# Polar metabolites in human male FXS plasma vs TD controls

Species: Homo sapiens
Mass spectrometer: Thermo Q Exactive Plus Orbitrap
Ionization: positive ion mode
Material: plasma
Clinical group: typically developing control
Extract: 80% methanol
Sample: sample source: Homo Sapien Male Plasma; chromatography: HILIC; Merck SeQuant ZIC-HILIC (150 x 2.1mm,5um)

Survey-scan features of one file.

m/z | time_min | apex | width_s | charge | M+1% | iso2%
136.067 | 0.44 | 5.5e4 | 16 | - | - | -
282.119 | 0.44 | 4.2e4 | 25 | - | - | -
236.164 | 0.44 | 3.7e4 | 27 | - | - | -
123.067 | 0.46 | 4.1e4 | 43 | - | - | -
192.088 | 0.46 | 3.7e4 | 9 | - | - | -
178.133 | 0.48 | 7.0e4 | 12 | - | - | -
237.163 | 0.48 | 3.9e4 | 9 | - | - | -
210.196 | 0.48 | 3.6e4 | 10 | - | - | -
172.112 | 0.51 | 3.7e4 | 12 | - | - | -
219.087 | 0.51 | 3.1e4 | 19 | - | - | -
118.090 | 0.53 | 2.0e5 | 29 | - | - | -
173.103 | 0.53 | 6.5e4 | 75 | - | - | -
205.108 | 0.53 | 4.2e4 | 13 | - | - | -
102.103 | 0.53 | 3.4e4 | 16 | - | - | -
353.206 | 0.56 | 4.9e4 | 22 | - | - | -
207.076 | 0.56 | 4.3e4 | 25 | - | - | -
82.066 | 0.56 | 3.8e4 | 10 | - | - | -
184.097 | 0.56 | 3.4e4 | 14 | - | - | -
208.022 | 0.58 | 1.3e5 | 22 | - | - | -
147.092 | 0.58 | 4.3e4 | 19 | - | - | -
156.065 | 0.60 | 3.7e4 | 12 | - | - | -
206.092 | 0.63 | 5.8e4 | 35 | - | - | -
215.139 | 0.63 | 4.8e4 | 22 | - | - | -
203.102 | 0.63 | 3.7e4 | 20 | - | - | -
83.086 | 0.63 | 3.6e4 | 16 | - | - | -
178.133 | 0.65 | 8.8e4 | 10 | - | - | -
220.108 | 0.65 | 4.0e4 | 10 | - | - | -
100.051 | 0.68 | 5.8e4 | 101 | - | - | -
130.163 | 0.68 | 5.5e4 | 32 | - | - | -
116.090 | 0.68 | 4.0e4 | 22 | - | - | -
251.248 | 0.68 | 4.0e4 | 32 | - | - | -
144.138 | 0.68 | 3.6e4 | 32 | - | - | -
179.092 | 0.70 | 6.2e4 | 92 | - | - | -
158.117 | 0.70 | 5.4e4 | 39 | - | - | -
369.428 | 0.70 | 4.2e4 | 26 | - | - | -
98.072 | 0.72 | 4.3e5 | 53 | - | - | -
91.055 | 0.72 | 2.5e5 | 9 | - | - | -
118.091 | 0.72 | 1.1e5 | 64 | - | - | -
118.082 | 0.72 | 1.1e5 | 33 | - | - | -
156.991 | 0.72 | 4.9e4 | 14 | - | - | -
196.097 | 0.72 | 4.2e4 | 19 | - | - | -
438.378 | 0.72 | 4.0e4 | 13 | - | - | -
128.107 | 0.72 | 3.6e4 | 26 | - | - | -
183.077 | 0.75 | 4.5e4 | 10 | - | - | -
208.133 | 0.75 | 4.5e4 | 16 | - | - | -
135.055 | 0.75 | 4.1e4 | 30 | - | - | -
178.114 | 0.80 | 7.8e4 | 45 | - | - | -
178.133 | 0.80 | 7.7e4 | 12 | - | - | -
381.079 | 0.80 | 6.1e4 | 30 | - | - | -
315.017 | 0.80 | 4.4e4 | 16 | - | - | -
209.148 | 0.80 | 4.4e4 | 7 | - | - | -
118.092 | 0.80 | 4.1e4 | 20 | - | - | -
224.139 | 0.80 | 3.6e4 | 30 | - | - | -
332.331 | 0.80 | 3.4e4 | 13 | - | - | -
230.102 | 0.82 | 3.8e4 | 13 | - | - | -
163.075 | 0.82 | 3.2e4 | 10 | - | - | -
91.055 | 0.84 | 2.7e5 | 20 | - | - | -
126.091 | 0.84 | 6.7e4 | 58 | - | - | -
239.248 | 0.84 | 5.7e4 | 56 | - | - | -
136.067 | 0.84 | 4.9e4 | 25 | - | - | -
155.093 | 0.84 | 4.3e4 | 36 | - | - | -
124.052 | 0.87 | 4.4e4 | 19 | - | - | -
270.315 | 0.87 | 3.3e4 | 30 | - | - | -
241.102 | 0.87 | 3.1e4 | 12 | - | - | -
71.061 | 0.87 | 2.9e4 | 12 | - | - | -
208.022 | 0.89 | 1.1e5 | 45 | - | - | -
130.155 | 0.89 | 5.6e4 | 14 | - | - | -
104.037 | 0.89 | 4.4e4 | 51 | - | - | -
127.087 | 0.92 | 4.7e5 | 56 | - | - | -
393.297 | 0.92 | 4.0e4 | 12 | - | - | -
118.082 | 0.94 | 9.2e4 | 25 | - | - | -
223.165 | 0.94 | 6.1e4 | 95 | - | - | -
365.105 | 0.94 | 5.2e4 | 23 | - | - | -
156.138 | 0.94 | 3.9e4 | 12 | - | - | -
83.050 | 0.94 | 3.2e4 | 25 | - | - | -
178.133 | 0.96 | 7.8e4 | 16 | - | - | -
240.170 | 0.96 | 3.7e4 | 13 | - | - | -
203.103 | 0.96 | 3.7e4 | 9 | - | - | -
196.133 | 0.99 | 5.1e4 | 66 | - | - | -
160.076 | 0.99 | 4.9e4 | 48 | - | - | -
172.133 | 0.99 | 4.5e4 | 19 | - | - | -
205.108 | 0.99 | 3.9e4 | 23 | - | - | -
245.149 | 0.99 | 3.7e4 | 12 | - | - | -
409.183 | 0.99 | 3.5e4 | 12 | - | - | -
146.137 | 1.01 | 5.1e4 | 26 | - | - | -
139.988 | 1.01 | 5.0e4 | 19 | - | - | -
328.295 | 1.01 | 4.0e4 | 17 | - | - | -
192.175 | 1.04 | 1.3e5 | 42 | - | - | -
424.362 | 1.04 | 4.6e4 | 33 | - | - | -
226.118 | 1.04 | 4.3e4 | 13 | - | - | -
135.092 | 1.06 | 4.4e4 | 35 | - | - | -
181.108 | 1.06 | 4.0e4 | 17 | - | - | -
122.086 | 1.09 | 4.9e4 | 13 | - | - | -
140.107 | 1.09 | 3.4e4 | 12 | - | - | -
136.076 | 1.11 | 5.3e4 | 32 | - | - | -
206.129 | 1.11 | 4.2e4 | 36 | - | - | -
522.597 | 1.13 | 3.6e4 | 20 | - | - | -
157.061 | 1.13 | 3.3e4 | 9 | - | - | -
118.082 | 1.16 | 9.4e4 | 29 | - | - | -
157.170 | 1.16 | 7.5e4 | 53 | - | - | -
82.066 | 1.16 | 4.4e4 | 32 | - | - | -
207.076 | 1.16 | 4.3e4 | 36 | - | - | -
150.055 | 1.16 | 3.0e4 | 13 | - | - | -
127.087 | 1.18 | 4.7e5 | 6 | - | - | -
210.196 | 1.18 | 6.5e4 | 53 | - | - | -
183.077 | 1.18 | 5.2e4 | 25 | - | - | -
136.067 | 1.18 | 4.9e4 | 29 | - | - | -
188.129 | 1.18 | 4.5e4 | 22 | - | - | -
245.149 | 1.18 | 4.3e4 | 39 | - | - | -
178.086 | 1.18 | 3.9e4 | 35 | - | - | -
444.123 | 1.18 | 3.8e4 | 20 | - | - | -
212.103 | 1.21 | 6.5e4 | 13 | - | - | -
339.373 | 1.21 | 5.6e4 | 92 | - | - | -
196.097 | 1.21 | 4.5e4 | 26 | - | - | -
233.092 | 1.21 | 3.9e4 | 13 | - | - | -
416.373 | 1.21 | 3.9e4 | 39 | - | - | -
332.331 | 1.23 | 4.7e4 | 13 | - | - | -
161.128 | 1.23 | 4.4e4 | 49 | - | - | -
237.163 | 1.23 | 4.0e4 | 13 | - | - | -
146.092 | 1.23 | 3.5e4 | 19 | - | - | -
91.055 | 1.25 | 2.8e5 | 16 | - | - | -
177.139 | 1.25 | 4.1e4 | 22 | - | - | -
146.117 | 1.25 | 4.0e4 | 12 | - | - | -
138.091 | 1.28 | 4.9e4 | 33 | - | - | -
179.118 | 1.28 | 4.8e4 | 20 | - | - | -
230.102 | 1.28 | 4.6e4 | 16 | - | - | -
164.118 | 1.28 | 4.4e4 | 43 | - | - | -
178.035 | 1.28 | 4.0e4 | 23 | - | - | -
203.081 | 1.28 | 3.7e4 | 20 | - | - | -
220.061 | 1.28 | 3.7e4 | 12 | - | - | -
72.081 | 1.30 | 4.6e5 | 53 | - | - | -
118.082 | 1.30 | 9.6e4 | 39 | - | - | -
151.097 | 1.30 | 8.3e4 | 52 | - | - | -
213.232 | 1.30 | 7.5e4 | 36 | - | - | -
136.056 | 1.30 | 5.6e4 | 43 | - | - | -
165.077 | 1.30 | 5.4e4 | 58 | - | - | -
438.378 | 1.30 | 4.5e4 | 23 | - | - | -
236.103 | 1.30 | 4.0e4 | 19 | - | - | -
124.052 | 1.30 | 3.6e4 | 12 | - | - | -
337.296 | 1.33 | 8.4e4 | 51 | - | - | -
154.050 | 1.33 | 4.2e4 | 29 | - | - | -
128.107 | 1.33 | 3.7e4 | 26 | - | - | -
204.113 | 1.33 | 3.2e4 | 13 | - | - | -
214.983 | 1.35 | 3.9e4 | 33 | - | - | -
135.055 | 1.35 | 3.7e4 | 12 | - | - | -
172.112 | 1.37 | 4.8e4 | 19 | - | - | -
207.113 | 1.37 | 4.8e4 | 74 | - | - | -
220.108 | 1.37 | 4.6e4 | 35 | - | - | -
155.093 | 1.37 | 4.4e4 | 30 | - | - | -
224.139 | 1.37 | 4.2e4 | 29 | - | - | -
369.428 | 1.37 | 3.5e4 | 12 | - | - | -
248.113 | 1.37 | 3.2e4 | 12 | - | - | -
278.903 | 1.40 | 4.9e4 | 22 | - | - | -
393.297 | 1.40 | 4.7e4 | 33 | - | - | -
176.082 | 1.40 | 4.1e4 | 13 | - | - | -
127.087 | 1.42 | 4.7e5 | 14 | - | - | -
178.133 | 1.42 | 1.0e5 | 16 | - | - | -
128.082 | 1.45 | 4.7e5 | 104 | - | - | -
353.145 | 1.45 | 4.9e4 | 30 | - | - | -
98.072 | 1.47 | 4.3e5 | 55 | - | - | -
204.123 | 1.47 | 6.5e4 | 23 | - | - | -
152.057 | 1.47 | 6.4e4 | 101 | - | - | -
193.154 | 1.47 | 5.9e4 | 38 | - | - | -
173.103 | 1.47 | 5.7e4 | 19 | - | - | -
214.099 | 1.47 | 4.9e4 | 33 | - | - | -
203.139 | 1.47 | 4.8e4 | 26 | - | - | -
147.091 | 1.47 | 4.7e4 | 14 | - | - | -
179.119 | 1.47 | 4.5e4 | 27 | - | - | -
163.075 | 1.47 | 4.3e4 | 17 | - | - | -
168.149 | 1.47 | 4.1e4 | 33 | - | - | -
181.108 | 1.47 | 3.7e4 | 19 | - | - | -
139.988 | 1.47 | 3.6e4 | 26 | - | - | -
168.138 | 1.47 | 3.4e4 | 20 | - | - | -
206.154 | 1.49 | 3.5e5 | 51 | 1 | 14 | -
147.080 | 1.49 | 5.2e4 | 42 | - | - | -
248.077 | 1.49 | 4.8e4 | 88 | - | - | -
102.066 | 1.49 | 3.9e4 | 16 | - | - | -
237.163 | 1.49 | 3.9e4 | 14 | - | - | -
142.123 | 1.49 | 3.5e4 | 12 | - | - | -
122.086 | 1.52 | 5.5e4 | 27 | - | - | -
108.045 | 1.52 | 5.0e4 | 25 | - | - | -
136.067 | 1.52 | 4.9e4 | 13 | - | - | -
150.055 | 1.52 | 4.0e4 | 19 | - | - | -
160.076 | 1.54 | 5.1e4 | 20 | - | - | -
133.079 | 1.54 | 4.8e4 | 14 | - | - | -
128.090 | 1.54 | 3.8e4 | 29 | - | - | -
178.133 | 1.57 | 1.1e5 | 12 | - | - | -
172.169 | 1.57 | 5.4e4 | 33 | - | - | -
146.117 | 1.57 | 4.1e4 | 14 | - | - | -
119.118 | 1.59 | 4.6e4 | 33 | - | - | -
227.139 | 1.59 | 4.3e4 | 38 | - | - | -
82.066 | 1.59 | 3.6e4 | 10 | - | - | -
142.106 | 1.62 | 4.3e4 | 46 | - | - | -
124.052 | 1.62 | 4.1e4 | 9 | - | - | -
209.013 | 1.62 | 4.1e4 | 40 | - | - | -
196.097 | 1.62 | 3.6e4 | 10 | - | - | -
178.133 | 1.64 | 1.1e5 | 10 | - | - | -
178.114 | 1.64 | 9.8e4 | 32 | - | - | -
178.098 | 1.64 | 6.6e4 | 38 | - | - | -
284.196 | 1.64 | 4.7e4 | 19 | - | - | -
215.139 | 1.64 | 4.4e4 | 27 | - | - | -
198.149 | 1.64 | 3.8e4 | 12 | - | - | -
87.044 | 1.64 | 3.3e4 | 9 | - | - | -
150.091 | 1.64 | 3.2e4 | 9 | - | - | -
130.123 | 1.66 | 2.8e5 | 69 | - | - | -
136.076 | 1.66 | 5.3e4 | 14 | - | - | -
129.055 | 1.66 | 5.0e4 | 52 | - | - | -
183.076 | 1.66 | 4.8e4 | 16 | - | - | -
206.129 | 1.66 | 4.0e4 | 14 | - | - | -
84.056 | 1.69 | 6.8e4 | 94 | - | - | -
196.108 | 1.69 | 5.8e4 | 42 | - | - | -
175.098 | 1.69 | 5.3e4 | 72 | - | - | -
193.108 | 1.69 | 4.9e4 | 43 | - | - | -
339.311 | 1.71 | 1.4e5 | 27 | - | - | -
118.082 | 1.71 | 9.4e4 | 13 | - | - | -
200.058 | 1.71 | 6.6e4 | 87 | - | - | -
122.077 | 1.71 | 5.8e4 | 90 | - | - | -
195.076 | 1.71 | 5.1e4 | 55 | - | - | -
170.092 | 1.71 | 4.9e4 | 9 | - | - | -
222.148 | 1.71 | 4.8e4 | 79 | - | - | -
182.165 | 1.71 | 4.6e4 | 46 | - | - | -
438.378 | 1.71 | 4.0e4 | 7 | - | - | -
199.217 | 1.74 | 1.3e5 | 22 | - | - | -
204.138 | 1.74 | 1.3e5 | 51 | - | - | -
118.091 | 1.74 | 8.4e4 | 13 | - | - | -
208.022 | 1.74 | 8.0e4 | 17 | - | - | -
615.459 | 1.78 | 2.6e5 | 7 | - | - | -
620.524 | 1.78 | 1.7e5 | 7 | - | - | -
596.524 | 1.78 | 1.6e5 | 6 | - | - | -
622.539 | 1.78 | 1.4e5 | 6 | - | - | -
904.589 | 1.81 | 4.4e5 | 6 | 1 | 48 | -
475.296 | 1.81 | 4.3e5 | 9 | 1 | 31 | -
573.451 | 1.81 | 4.0e5 | 10 | 1 | 44 | -
640.550 | 1.81 | 3.8e5 | 10 | 1 | 38 | -
492.323 | 1.81 | 3.7e5 | 9 | 1 | 33 | -
642.566 | 1.81 | 2.9e5 | 10 | 1 | 50 | -
603.534 | 1.81 | 2.8e5 | 6 | 1 | 45 | -
245.226 | 1.81 | 2.7e5 | 10 | - | - | -
594.508 | 1.81 | 2.6e5 | 10 | - | - | -
520.354 | 1.81 | 2.2e5 | 6 | - | - | -
563.428 | 1.81 | 1.8e5 | 9 | - | - | -
635.464 | 1.81 | 1.8e5 | 6 | - | - | -
533.456 | 1.81 | 1.5e5 | 7 | - | - | -
638.535 | 1.81 | 1.3e5 | 10 | - | - | -
625.517 | 1.81 | 1.2e5 | 6 | - | - | -
315.253 | 1.83 | 3.6e5 | 9 | - | - | -
405.372 | 1.83 | 3.6e5 | 11 | 1 | 30 | -
87.398 | 1.83 | 3.3e5 | 14 | - | - | -
84.283 | 1.83 | 3.3e5 | 14 | - | - | -
87.174 | 1.83 | 3.1e5 | 11 | - | - | -
435.346 | 1.83 | 3.0e5 | 11 | - | - | -
591.461 | 1.83 | 2.8e5 | 9 | 1 | 48 | -
551.466 | 1.83 | 2.7e5 | 7 | - | - | -
575.501 | 1.83 | 2.4e5 | 6 | - | - | -
89.617 | 1.83 | 2.2e5 | 10 | - | - | -
608.488 | 1.83 | 2.2e5 | 11 | - | - | -
253.252 | 1.83 | 2.1e5 | 9 | - | - | -
680.479 | 1.83 | 2.1e5 | 10 | - | - | -
81.070 | 1.83 | 2.0e5 | 16 | - | - | -
549.451 | 1.83 | 1.9e5 | 9 | - | - | -
505.425 | 1.83 | 1.9e5 | 14 | - | - | -
567.461 | 1.83 | 1.7e5 | 7 | - | - | -
334.295 | 1.83 | 1.6e5 | 7 | - | - | -
586.503 | 1.83 | 1.6e5 | 11 | - | - | -
887.563 | 1.83 | 1.6e5 | 6 | - | - | -
584.489 | 1.83 | 1.5e5 | 10 | - | - | -
820.522 | 1.83 | 1.5e5 | 7 | - | - | -
189.164 | 1.83 | 1.5e5 | 16 | - | - | -
293.211 | 1.83 | 1.4e5 | 20 | - | - | -
391.356 | 1.83 | 1.4e5 | 9 | - | - | -
163.148 | 1.83 | 1.4e5 | 14 | - | - | -
540.463 | 1.83 | 1.3e5 | 7 | - | - | -
601.519 | 1.83 | 1.3e5 | 6 | - | - | -
752.557 | 1.83 | 1.2e5 | 9 | - | - | -
419.351 | 1.83 | 1.2e5 | 9 | - | - | -
261.221 | 1.83 | 1.1e5 | 9 | - | - | -
149.132 | 1.83 | 1.0e5 | 11 | - | - | -
589.445 | 1.83 | 1.0e5 | 7 | - | - | -
523.436 | 1.86 | 4.8e5 | 11 | 1 | 34 | -
495.404 | 1.86 | 3.8e5 | 10 | - | - | -
430.380 | 1.86 | 3.2e5 | 9 | - | - | -
207.174 | 1.86 | 3.0e5 | 14 | - | - | -
503.409 | 1.86 | 2.6e5 | 11 | 1 | 51 | -
547.435 | 1.86 | 2.5e5 | 10 | 1 | 36 | -
475.378 | 1.86 | 1.8e5 | 13 | - | - | -
536.430 | 1.86 | 1.7e5 | 13 | - | - | -
161.132 | 1.86 | 1.7e5 | 14 | - | - | -
541.446 | 1.86 | 1.7e5 | 13 | - | - | -
750.542 | 1.86 | 1.5e5 | 7 | - | - | -
477.393 | 1.86 | 1.5e5 | 6 | - | - | -
181.158 | 1.86 | 1.5e5 | 13 | - | - | -
564.462 | 1.86 | 1.3e5 | 10 | - | - | -
460.293 | 1.86 | 1.2e5 | 6 | - | - | -
135.117 | 1.86 | 1.2e5 | 21 | - | - | -
421.367 | 1.86 | 1.2e5 | 9 | - | - | -
84.619 | 1.86 | 1.2e5 | 18 | - | - | -
740.521 | 1.86 | 1.2e5 | 7 | - | - | -
797.527 | 1.86 | 1.1e5 | 7 | - | - | -
497.421 | 1.86 | 1.1e5 | 9 | - | - | -
205.158 | 1.86 | 9.0e4 | 17 | - | - | -
147.117 | 1.86 | 7.5e4 | 16 | - | - | -
539.430 | 1.88 | 4.7e5 | 11 | - | - | -
87.287 | 1.88 | 3.8e5 | 6 | - | - | -
118.065 | 1.88 | 3.4e5 | 24 | - | - | -
493.388 | 1.88 | 3.4e5 | 11 | 1 | 39 | -
87.511 | 1.88 | 3.2e5 | 7 | - | - | -
133.101 | 1.88 | 3.0e5 | 16 | - | - | -
95.086 | 1.88 | 2.7e5 | 23 | - | - | -
820.619 | 1.88 | 2.4e5 | 13 | 1 | 63 | -
403.356 | 1.88 | 2.3e5 | 14 | - | - | -
517.388 | 1.88 | 2.2e5 | 14 | - | - | -
391.283 | 1.88 | 2.0e5 | 16 | - | - | -
380.336 | 1.88 | 1.9e5 | 13 | - | - | -
790.572 | 1.88 | 1.9e5 | 13 | - | - | -
179.143 | 1.88 | 1.7e5 | 10 | - | - | -
225.184 | 1.88 | 1.6e5 | 14 | - | - | -
451.377 | 1.88 | 1.6e5 | 16 | - | - | -
724.526 | 1.88 | 1.4e5 | 9 | - | - | -
337.200 | 1.88 | 1.4e5 | 10 | - | - | -
473.362 | 1.88 | 1.3e5 | 16 | - | - | -
371.101 | 1.88 | 1.2e5 | 6 | - | - | -
554.462 | 1.88 | 1.2e5 | 7 | - | - | -
453.356 | 1.88 | 1.2e5 | 10 | - | - | -
199.169 | 1.88 | 1.2e5 | 10 | - | - | -
552.425 | 1.88 | 1.2e5 | 7 | - | - | -
90.066 | 1.90 | 4.8e5 | 10 | - | - | -
89.618 | 1.90 | 4.7e5 | 10 | - | - | -
295.226 | 1.90 | 4.4e5 | 17 | 1 | 23 | -
447.346 | 1.90 | 4.3e5 | 14 | 1 | 30 | 42
830.568 | 1.90 | 4.0e5 | 8 | 1 | 47 | -
89.842 | 1.90 | 3.4e5 | 14 | - | - | -
293.190 | 1.90 | 3.3e5 | 10 | - | - | -
300.198 | 1.90 | 3.0e5 | 6 | - | - | -
491.372 | 1.90 | 3.0e5 | 17 | 1 | 35 | -
530.347 | 1.90 | 2.9e5 | 13 | 1 | 37 | -
745.592 | 1.90 | 2.8e5 | 17 | - | - | -
770.567 | 1.90 | 2.6e5 | 16 | 1 | 71 | -
449.362 | 1.90 | 2.6e5 | 14 | - | - | -
89.730 | 1.90 | 2.4e5 | 13 | - | - | -
90.178 | 1.90 | 2.3e5 | 13 | - | - | -
501.393 | 1.90 | 2.3e5 | 11 | 1 | 40 | -
482.383 | 1.90 | 2.2e5 | 11 | - | - | -
86.728 | 1.90 | 1.9e5 | 14 | - | - | -
820.583 | 1.90 | 1.9e5 | 10 | - | - | -
89.954 | 1.90 | 1.9e5 | 13 | - | - | -
484.399 | 1.90 | 1.8e5 | 16 | - | - | -
538.447 | 1.90 | 1.7e5 | 11 | - | - | -
445.330 | 1.90 | 1.7e5 | 16 | - | - | -
433.367 | 1.90 | 1.6e5 | 10 | - | - | -
508.399 | 1.90 | 1.5e5 | 14 | - | - | -
822.634 | 1.90 | 1.5e5 | 11 | - | - | -
512.431 | 1.90 | 1.5e5 | 11 | - | - | -
455.373 | 1.90 | 1.4e5 | 9 | - | - | -
554.441 | 1.90 | 1.3e5 | 8 | - | - | -
441.357 | 1.90 | 1.3e5 | 7 | - | - | -
336.310 | 1.90 | 1.3e5 | 11 | - | - | -
399.252 | 1.90 | 1.2e5 | 7 | - | - | -
792.552 | 1.90 | 1.2e5 | 9 | - | - | -
742.537 | 1.90 | 1.2e5 | 13 | - | - | -
422.383 | 1.90 | 9.7e4 | 9 | - | - | -
436.349 | 1.90 | 7.2e4 | 7 | - | - | -
804.551 | 1.93 | 4.5e5 | 17 | 1 | 56 | -
84.509 | 1.93 | 4.3e5 | 11 | - | - | -
535.399 | 1.93 | 3.6e5 | 11 | 1 | 44 | -
463.341 | 1.93 | 3.4e5 | 13 | - | - | -
221.153 | 1.93 | 3.0e5 | 18 | - | - | -
537.414 | 1.93 | 3.0e5 | 11 | 1 | 45 | -
778.536 | 1.93 | 2.9e5 | 11 | - | - | -
449.311 | 1.93 | 2.9e5 | 10 | - | - | -
746.603 | 1.93 | 2.6e5 | 18 | 1 | 49 | -
584.261 | 1.93 | 2.5e5 | 13 | - | - | -
84.620 | 1.93 | 2.0e5 | 18 | - | - | -
239.164 | 1.93 | 1.9e5 | 13 | - | - | -
424.362 | 1.93 | 1.8e5 | 13 | - | - | -
452.394 | 1.93 | 1.8e5 | 14 | - | - | -
84.061 | 1.93 | 1.8e5 | 17 | - | - | -
533.383 | 1.93 | 1.7e5 | 13 | - | - | -
451.341 | 1.93 | 1.4e5 | 13 | - | - | -
408.368 | 1.93 | 1.4e5 | 14 | - | - | -
489.357 | 1.93 | 1.4e5 | 13 | - | - | -
510.415 | 1.93 | 1.3e5 | 8 | - | - | -
510.435 | 1.93 | 1.3e5 | 8 | - | - | -
431.351 | 1.93 | 1.2e5 | 13 | - | - | -
439.341 | 1.93 | 1.2e5 | 10 | - | - | -
437.325 | 1.93 | 1.2e5 | 14 | - | - | -
93.070 | 1.93 | 1.0e5 | 11 | - | - | -
466.410 | 1.93 | 1.0e5 | 11 | - | - | -
87.622 | 1.93 | 9.1e4 | 10 | - | - | -
421.316 | 1.95 | 3.7e5 | 10 | - | - | -
768.552 | 1.95 | 3.4e5 | 13 | 1 | 54 | -
109.101 | 1.95 | 2.6e5 | 21 | - | - | -
818.603 | 1.95 | 2.3e5 | 13 | 1 | 54 | -
496.420 | 1.95 | 2.0e5 | 10 | - | - | -
438.378 | 1.95 | 1.6e5 | 7 | - | - | -
468.389 | 1.95 | 1.4e5 | 16 | - | - | -
311.305 | 1.95 | 1.4e5 | 10 | - | - | -
511.399 | 1.95 | 1.3e5 | 10 | - | - | -
480.368 | 1.95 | 1.3e5 | 9 | - | - | -
678.506 | 1.95 | 1.3e5 | 10 | - | - | -
135.080 | 1.95 | 1.2e5 | 10 | - | - | -
